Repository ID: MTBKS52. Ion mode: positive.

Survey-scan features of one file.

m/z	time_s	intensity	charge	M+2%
147.962	822	6.5e0	-	-
114.012	823	1.3e1	-	-
151.980	823	9.1e0	-	-
140.992	824	5.0e1	-	-
158.967	824	4.3e1	-	-
145.957	824	3.2e1	-	-
587.581	824	6.1e0	-	-
101.072	824	3.2e1	-	-
112.519	825	4.2e1	-	-
354.933	825	2.0e1	-	-
254.923	825	1.5e1	-	-
299.908	825	8.1e0	-	-
241.888	826	3.1e1	-	-
143.964	827	8.0e1	-	-
490.420	827	7.1e0	-	-
110.019	829	6.2e1	-	-
114.014	829	9.1e0	-	-
575.392	829	9.0e0	-	-
626.598	829	7.1e0	-	-
139.989	829	5.9e1	-	-
153.985	829	1.5e1	-	-
526.433	829	1.2e1	-	-
166.976	830	1.7e1	-	-
117.956	830	6.1e0	-	-
186.980	830	8.9e1	-	-
466.419	830	1.4e1	-	-
147.964	830	1.0e1	-	-
624.657	830	6.2e0	-	-
158.965	831	4.4e1	-	-
604.558	831	1.6e1	-	-
616.533	831	9.0e0	-	-
658.680	831	7.1e0	-	-
111.522	831	8.6e1	-	-
141.964	831	6.6e1	-	-
101.070	831	4.2e1	-	-
185.982	831	1.3e1	-	-
139.994	832	7.0e1	-	-
143.960	832	7.6e1	-	-
145.948	832	2.2e1	-	-
146.981	832	1.0e1	-	-
165.979	833	2.5e1	-	-
524.523	833	1.7e1	-	-
467.426	833	8.1e0	-	-
130.985	833	6.7e0	-	-
101.013	833	6.3e0	-	-
140.953	833	2.6e1	-	-
100.011	833	1.8e1	-	-
492.429	833	1.4e1	-	-
287.895	833	6.3e0	-	-
101.509	834	1.4e1	-	-
113.966	834	1.3e1	-	-
568.556	834	1.0e1	-	-
580.641	835	1.0e1	-	-
516.485	836	1.1e1	-	-
165.990	836	2.9e1	-	-
531.364	836	1.5e1	-	-
178.988	836	1.4e1	-	-
154.973	837	5.7e1	-	-
117.965	837	7.1e0	-	-
276.896	837	1.3e1	-	-
568.512	837	1.2e1	-	-
530.496	837	8.1e0	-	-
110.021	838	6.0e1	-	-
154.962	838	3.0e1	-	-
618.638	838	7.1e0	-	-
751.496	838	2.0e1	-	-
707.496	838	1.6e1	-	-
101.509	838	1.3e1	-	-
102.033	838	1.1e1	-	-
617.621	838	5.1e0	-	-
186.983	839	8.9e1	-	-
245.892	839	1.3e1	-	-
630.629	839	7.7e0	-	-
110.522	839	7.7e0	-	-
158.961	839	3.8e1	-	-
100.512	840	6.6e1	-	-
140.997	840	5.1e1	-	-
100.014	840	1.9e1	-	-
102.026	841	8.1e0	-	-
114.018	842	1.8e1	-	-
113.969	842	1.4e1	-	-
636.611	842	1.4e1	-	-
115.964	842	1.1e1	-	-
119.011	842	4.8e0	-	-
143.963	843	7.5e1	-	-
139.990	843	6.6e1	-	-
113.965	843	2.0e1	-	-
795.532	843	1.1e1	-	-
110.019	843	5.9e1	-	-
101.070	843	4.7e1	-	-
101.014	844	7.1e0	-	-
165.989	845	2.7e1	-	-
108.021	845	1.1e1	-	-
101.075	845	3.8e1	-	-
466.447	846	3.0e1	-	-
554.541	846	1.5e1	-	-
154.973	847	5.0e1	-	-
638.622	847	9.3e0	-	-
158.959	847	2.9e1	-	-
153.963	847	1.7e1	-	-
113.019	848	5.0e1	-	-
112.518	848	5.0e1	-	-
506.472	848	2.3e1	-	-
113.972	848	1.8e1	-	-
114.024	848	1.8e1	-	-
186.984	849	8.5e1	-	-
443.340	849	3.2e1	-	-
113.015	849	4.8e1	-	-
552.589	849	1.6e1	-	-
442.439	849	9.1e0	-	-
100.017	850	2.9e1	-	-
448.382	850	7.1e0	-	-
141.961	851	5.3e1	-	-
663.464	851	2.0e1	-	-
140.951	851	1.3e1	-	-
443.331	852	3.7e1	-	-
142.989	852	2.8e1	-	-
574.484	853	1.6e1	-	-
113.021	853	4.3e1	-	-
139.987	854	6.5e1	-	-
520.478	854	2.0e1	-	-
602.559	854	1.7e1	-	-
465.399	854	1.5e1	-	-
355.271	855	2.2e1	-	-
617.412	855	1.7e1	-	-
165.999	855	1.3e1	-	-
114.013	855	1.2e1	-	-
178.988	855	7.3e0	-	-
141.964	855	6.8e1	-	-
110.020	855	5.6e1	-	-
580.562	855	2.5e1	-	-
138.971	855	9.5e0	-	-
524.516	856	1.8e1	-	-
511.516	856	1.1e1	-	-
101.070	857	3.7e1	-	-
582.629	857	2.0e1	-	-
113.968	857	1.7e1	-	-
734.446	857	1.9e1	-	-
143.963	858	7.2e1	-	-
101.507	858	1.1e1	-	-
566.502	858	1.7e1	-	-
599.444	858	1.6e1	-	-
538.533	859	3.7e1	-	-
399.295	859	3.0e1	-	-
144.982	859	2.0e1	-	-
795.541	859	9.1e0	-	-
156.990	859	8.5e0	-	-
224.992	860	2.9e1	-	-
112.521	860	5.0e1	-	-
100.510	861	6.9e1	-	-
145.955	861	3.0e1	-	-
110.518	861	1.1e1	-	-
502.438	861	1.7e1	-	-
355.274	862	2.9e1	-	-
139.990	862	6.1e1	-	-
115.973	862	1.3e1	-	-
544.471	862	8.5e0	-	-
577.547	864	1.2e1	-	-
399.301	864	4.6e1	-	-
563.593	866	1.5e1	-	-
550.543	866	2.8e1	-	-
558.485	866	1.6e1	-	-
628.580	866	1.3e1	-	-
618.587	867	2.5e1	-	-
616.582	867	1.5e1	-	-
101.010	867	1.0e1	-	-
610.576	868	1.0e1	-	-
692.682	868	7.1e0	-	-
564.631	868	1.1e1	-	-
256.910	869	1.1e1	-	-
153.983	869	1.1e1	-	-
563.541	870	1.4e1	-	-
137.962	870	9.6e0	-	-
284.914	870	4.5e1	-	-
450.399	870	1.4e1	-	-
634.594	871	2.3e1	-	-
114.010	871	1.9e1	-	-
498.483	871	1.7e1	-	-
100.006	871	1.3e1	-	-
101.074	872	4.9e1	-	-
534.494	872	3.7e1	-	-
550.541	872	3.6e1	-	-
575.492	872	1.9e1	-	-
656.571	872	9.1e0	-	-
112.521	873	5.5e1	-	-
241.884	873	2.8e1	-	-
642.622	874	1.6e1	-	-
506.468	875	4.3e1	-	-
110.019	875	5.4e1	-	-
243.889	875	3.9e1	-	-
482.463	875	3.6e1	-	-
642.538	875	1.1e1	-	-
115.964	875	1.0e1	-	-
700.674	877	1.4e1	-	-
621.680	878	1.8e1	-	-
139.992	878	8.1e1	-	-
141.952	878	2.9e1	-	-
582.584	878	2.7e1	-	-
245.884	878	1.5e1	-	-
472.482	878	1.2e1	-	-
